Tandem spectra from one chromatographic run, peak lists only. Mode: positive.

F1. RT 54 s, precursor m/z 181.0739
m/z: 181.073 Int.: 999
m/z: 177.980 Int.: 26
m/z: 164.075 Int.: 18
m/z: 158.977 Int.: 13
m/z: 142.061 Int.: 53
m/z: 141.954 Int.: 23
m/z: 140.036 Int.: 24
m/z: 137.081 Int.: 29
m/z: 131.971 Int.: 36
m/z: 129.959 Int.: 23
m/z: 125.053 Int.: 15
m/z: 124.050 Int.: 223
m/z: 113.964 Int.: 24
m/z: 113.093 Int.: 17
m/z: 111.968 Int.: 17
m/z: 109.032 Int.: 24
m/z: 108.957 Int.: 15
m/z: 98.975 Int.: 18
m/z: 96.056 Int.: 29

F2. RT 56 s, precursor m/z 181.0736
m/z: 181.071 Int.: 999
m/z: 177.988 Int.: 39
m/z: 176.021 Int.: 67
m/z: 159.970 Int.: 123
m/z: 158.979 Int.: 80
m/z: 157.971 Int.: 47
m/z: 156.137 Int.: 49
m/z: 156.060 Int.: 61
m/z: 154.088 Int.: 55
m/z: 145.975 Int.: 41
m/z: 143.066 Int.: 51
m/z: 124.053 Int.: 106
m/z: 123.078 Int.: 35
m/z: 123.040 Int.: 147
m/z: 116.995 Int.: 55
m/z: 112.960 Int.: 37
m/z: 108.955 Int.: 49
m/z: 98.973 Int.: 59
m/z: 97.955 Int.: 76
m/z: 84.959 Int.: 53

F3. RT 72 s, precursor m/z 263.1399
m/z: 263.142 Int.: 999
m/z: 231.133 Int.: 68
m/z: 230.061 Int.: 89
m/z: 221.985 Int.: 58
m/z: 220.966 Int.: 82
m/z: 169.091 Int.: 96
m/z: 86.094 Int.: 127

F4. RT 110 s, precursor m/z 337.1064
m/z: 337.107 Int.: 999
m/z: 335.145 Int.: 72
m/z: 320.091 Int.: 78
m/z: 248.129 Int.: 64
m/z: 235.046 Int.: 70
m/z: 167.036 Int.: 46

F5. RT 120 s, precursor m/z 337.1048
m/z: 337.107 Int.: 999
m/z: 335.230 Int.: 52
m/z: 335.178 Int.: 103
m/z: 335.137 Int.: 60
m/z: 321.152 Int.: 64
m/z: 319.155 Int.: 76
m/z: 279.167 Int.: 84
m/z: 278.288 Int.: 72
m/z: 272.942 Int.: 68
m/z: 256.063 Int.: 92
m/z: 245.129 Int.: 64
m/z: 241.089 Int.: 64
m/z: 230.982 Int.: 68
m/z: 226.073 Int.: 56
m/z: 208.047 Int.: 72
m/z: 207.953 Int.: 64
m/z: 171.972 Int.: 56

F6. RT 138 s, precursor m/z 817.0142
m/z: 424.015 Int.: 22
m/z: 422.999 Int.: 109
m/z: 422.006 Int.: 50
m/z: 421.001 Int.: 596
m/z: 420.007 Int.: 71
m/z: 419.495 Int.: 39
m/z: 419.003 Int.: 999
m/z: 418.511 Int.: 49
m/z: 417.994 Int.: 75
m/z: 417.501 Int.: 40
m/z: 416.995 Int.: 163
m/z: 416.502 Int.: 31
m/z: 416.178 Int.: 22
m/z: 415.995 Int.: 24
m/z: 326.987 Int.: 38
m/z: 325.986 Int.: 29
m/z: 318.007 Int.: 32
m/z: 317.001 Int.: 28
m/z: 309.001 Int.: 24
m/z: 272.960 Int.: 22
m/z: 255.002 Int.: 24
m/z: 240.983 Int.: 79
m/z: 238.985 Int.: 113
m/z: 236.988 Int.: 24
m/z: 223.017 Int.: 45
m/z: 221.016 Int.: 97
m/z: 201.006 Int.: 29
m/z: 182.975 Int.: 40

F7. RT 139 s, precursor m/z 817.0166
m/z: 613.170 Int.: 64
m/z: 597.656 Int.: 66
m/z: 424.004 Int.: 98
m/z: 423.229 Int.: 66
m/z: 423.022 Int.: 85
m/z: 422.996 Int.: 88
m/z: 422.002 Int.: 109
m/z: 421.151 Int.: 85
m/z: 421.002 Int.: 704
m/z: 420.933 Int.: 101
m/z: 420.003 Int.: 93
m/z: 419.482 Int.: 74
m/z: 419.005 Int.: 999
m/z: 418.000 Int.: 133
m/z: 417.499 Int.: 64
m/z: 416.992 Int.: 90
m/z: 416.068 Int.: 61
m/z: 304.112 Int.: 72
m/z: 285.116 Int.: 64
m/z: 274.109 Int.: 64
m/z: 258.944 Int.: 66
m/z: 238.988 Int.: 191
m/z: 221.022 Int.: 215
m/z: 205.990 Int.: 64
m/z: 183.051 Int.: 61
m/z: 171.079 Int.: 72
m/z: 132.080 Int.: 72
m/z: 117.011 Int.: 77

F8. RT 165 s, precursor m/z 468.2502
m/z: 468.250 Int.: 513
m/z: 378.098 Int.: 60
m/z: 346.178 Int.: 127
m/z: 345.172 Int.: 196
m/z: 345.135 Int.: 62
m/z: 344.176 Int.: 999
m/z: 343.165 Int.: 386
m/z: 286.164 Int.: 107
m/z: 285.156 Int.: 275
m/z: 271.146 Int.: 223
m/z: 269.129 Int.: 290
m/z: 255.110 Int.: 69
m/z: 226.144 Int.: 77
m/z: 225.137 Int.: 59
m/z: 225.085 Int.: 82
m/z: 224.128 Int.: 163
m/z: 223.120 Int.: 102
m/z: 212.131 Int.: 131
m/z: 211.125 Int.: 146
m/z: 200.065 Int.: 74
m/z: 197.108 Int.: 111
m/z: 195.093 Int.: 116
m/z: 194.097 Int.: 92
m/z: 181.071 Int.: 55
m/z: 180.107 Int.: 70
m/z: 156.076 Int.: 184
m/z: 110.073 Int.: 101
m/z: 110.062 Int.: 96

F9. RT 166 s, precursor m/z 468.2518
m/z: 468.254 Int.: 525
m/z: 466.161 Int.: 47
m/z: 345.179 Int.: 91
m/z: 344.173 Int.: 999
m/z: 343.169 Int.: 159
m/z: 286.169 Int.: 72
m/z: 286.144 Int.: 48
m/z: 285.159 Int.: 302
m/z: 272.146 Int.: 48
m/z: 271.146 Int.: 69
m/z: 269.142 Int.: 48
m/z: 269.118 Int.: 62
m/z: 256.115 Int.: 43
m/z: 250.176 Int.: 48
m/z: 226.138 Int.: 48
m/z: 225.131 Int.: 65
m/z: 224.135 Int.: 109
m/z: 223.050 Int.: 47
m/z: 212.133 Int.: 75
m/z: 211.125 Int.: 133
m/z: 210.114 Int.: 82
m/z: 197.110 Int.: 91
m/z: 195.085 Int.: 50
m/z: 192.075 Int.: 50
m/z: 156.076 Int.: 104
m/z: 136.074 Int.: 58
m/z: 120.084 Int.: 43
m/z: 91.052 Int.: 44

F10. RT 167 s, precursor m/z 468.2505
m/z: 468.246 Int.: 578
m/z: 466.195 Int.: 105
m/z: 451.194 Int.: 83
m/z: 354.148 Int.: 105
m/z: 348.112 Int.: 105
m/z: 347.188 Int.: 80
m/z: 345.179 Int.: 384
m/z: 344.176 Int.: 999
m/z: 343.165 Int.: 200
m/z: 330.148 Int.: 86
m/z: 330.076 Int.: 80
m/z: 329.151 Int.: 141
m/z: 286.173 Int.: 117
m/z: 285.158 Int.: 169
m/z: 272.137 Int.: 80
m/z: 271.150 Int.: 360
m/z: 270.133 Int.: 126
m/z: 255.116 Int.: 114
m/z: 253.077 Int.: 157
m/z: 233.052 Int.: 86
m/z: 220.117 Int.: 83
m/z: 211.121 Int.: 252
m/z: 198.115 Int.: 181
m/z: 192.085 Int.: 83
m/z: 184.111 Int.: 92
m/z: 184.099 Int.: 83
m/z: 149.061 Int.: 114
m/z: 110.072 Int.: 95

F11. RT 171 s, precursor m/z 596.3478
m/z: 596.349 Int.: 39
m/z: 594.335 Int.: 439
m/z: 593.333 Int.: 932
m/z: 470.262 Int.: 52
m/z: 469.256 Int.: 147
m/z: 468.249 Int.: 151
m/z: 346.183 Int.: 47
m/z: 345.176 Int.: 335
m/z: 344.173 Int.: 999
m/z: 343.166 Int.: 690
m/z: 286.165 Int.: 49
m/z: 285.160 Int.: 251
m/z: 283.145 Int.: 62
m/z: 271.145 Int.: 69
m/z: 270.134 Int.: 59
m/z: 269.129 Int.: 82
m/z: 226.144 Int.: 43
m/z: 225.138 Int.: 105
m/z: 224.131 Int.: 45
m/z: 223.123 Int.: 33
m/z: 212.129 Int.: 94
m/z: 211.123 Int.: 235
m/z: 210.116 Int.: 58
m/z: 209.109 Int.: 45
m/z: 197.106 Int.: 43
m/z: 196.100 Int.: 36
m/z: 164.071 Int.: 71
m/z: 136.076 Int.: 63

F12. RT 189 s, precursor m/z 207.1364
m/z: 207.137 Int.: 999
m/z: 203.060 Int.: 120
m/z: 203.033 Int.: 120
m/z: 194.106 Int.: 262
m/z: 185.103 Int.: 681
m/z: 151.038 Int.: 83
m/z: 143.000 Int.: 87
m/z: 125.989 Int.: 87
m/z: 121.030 Int.: 166

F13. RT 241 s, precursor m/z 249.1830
m/z: 249.184 Int.: 999
m/z: 247.167 Int.: 108
m/z: 225.990 Int.: 86
m/z: 177.882 Int.: 54
m/z: 125.090 Int.: 149
m/z: 124.990 Int.: 95

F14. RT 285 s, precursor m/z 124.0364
m/z: 124.037 Int.: 999
m/z: 114.966 Int.: 57
m/z: 110.977 Int.: 75
m/z: 90.944 Int.: 78

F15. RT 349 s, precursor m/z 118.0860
m/z: 118.087 Int.: 999
m/z: 107.022 Int.: 109

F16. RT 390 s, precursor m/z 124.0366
m/z: 124.036 Int.: 999
m/z: 113.964 Int.: 210

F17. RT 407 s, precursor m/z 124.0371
m/z: 124.038 Int.: 999
m/z: 115.967 Int.: 108

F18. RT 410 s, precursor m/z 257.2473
m/z: 257.250 Int.: 999
m/z: 233.214 Int.: 69
m/z: 229.214 Int.: 100
m/z: 219.196 Int.: 86
m/z: 218.880 Int.: 100
m/z: 212.231 Int.: 80
m/z: 193.127 Int.: 66
m/z: 187.168 Int.: 80
m/z: 167.146 Int.: 62
m/z: 157.975 Int.: 90
m/z: 118.092 Int.: 86
m/z: 103.078 Int.: 76
m/z: 99.118 Int.: 145
m/z: 97.102 Int.: 221
m/z: 97.066 Int.: 80
m/z: 96.087 Int.: 66
m/z: 89.056 Int.: 225
m/z: 85.100 Int.: 100
m/z: 83.050 Int.: 228

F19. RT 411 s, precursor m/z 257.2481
m/z: 257.250 Int.: 999
m/z: 251.889 Int.: 62
m/z: 235.901 Int.: 91
m/z: 229.089 Int.: 53
m/z: 219.210 Int.: 50
m/z: 201.187 Int.: 156
m/z: 198.102 Int.: 68
m/z: 196.008 Int.: 62
m/z: 192.174 Int.: 65
m/z: 191.168 Int.: 88
m/z: 188.164 Int.: 59
m/z: 173.148 Int.: 44
m/z: 145.147 Int.: 71
m/z: 143.108 Int.: 76
m/z: 139.098 Int.: 62
m/z: 129.085 Int.: 97
m/z: 103.073 Int.: 82
m/z: 89.061 Int.: 88
m/z: 86.103 Int.: 59
m/z: 85.099 Int.: 85
m/z: 81.069 Int.: 141

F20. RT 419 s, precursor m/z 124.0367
m/z: 124.036 Int.: 999
m/z: 116.971 Int.: 88
m/z: 83.058 Int.: 175

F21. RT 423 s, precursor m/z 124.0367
m/z: 124.036 Int.: 999
m/z: 107.065 Int.: 333
m/z: 102.968 Int.: 144
m/z: 83.059 Int.: 180

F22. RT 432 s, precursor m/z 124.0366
m/z: 124.038 Int.: 999
m/z: 97.009 Int.: 443

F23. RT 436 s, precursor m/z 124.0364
m/z: 124.037 Int.: 999
m/z: 101.948 Int.: 113

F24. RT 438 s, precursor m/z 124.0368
m/z: 124.036 Int.: 999
m/z: 108.058 Int.: 458

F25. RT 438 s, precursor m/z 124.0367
m/z: 124.038 Int.: 999
m/z: 81.067 Int.: 161

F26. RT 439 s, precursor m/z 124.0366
m/z: 124.087 Int.: 999
m/z: 124.060 Int.: 51
m/z: 124.036 Int.: 446

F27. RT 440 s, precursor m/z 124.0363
m/z: 124.036 Int.: 999
m/z: 99.947 Int.: 257

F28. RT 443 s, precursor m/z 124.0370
m/z: 124.039 Int.: 999
m/z: 83.058 Int.: 328

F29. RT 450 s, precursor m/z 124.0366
m/z: 124.037 Int.: 999
m/z: 83.060 Int.: 456

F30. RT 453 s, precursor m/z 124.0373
m/z: 124.039 Int.: 999
m/z: 83.058 Int.: 253
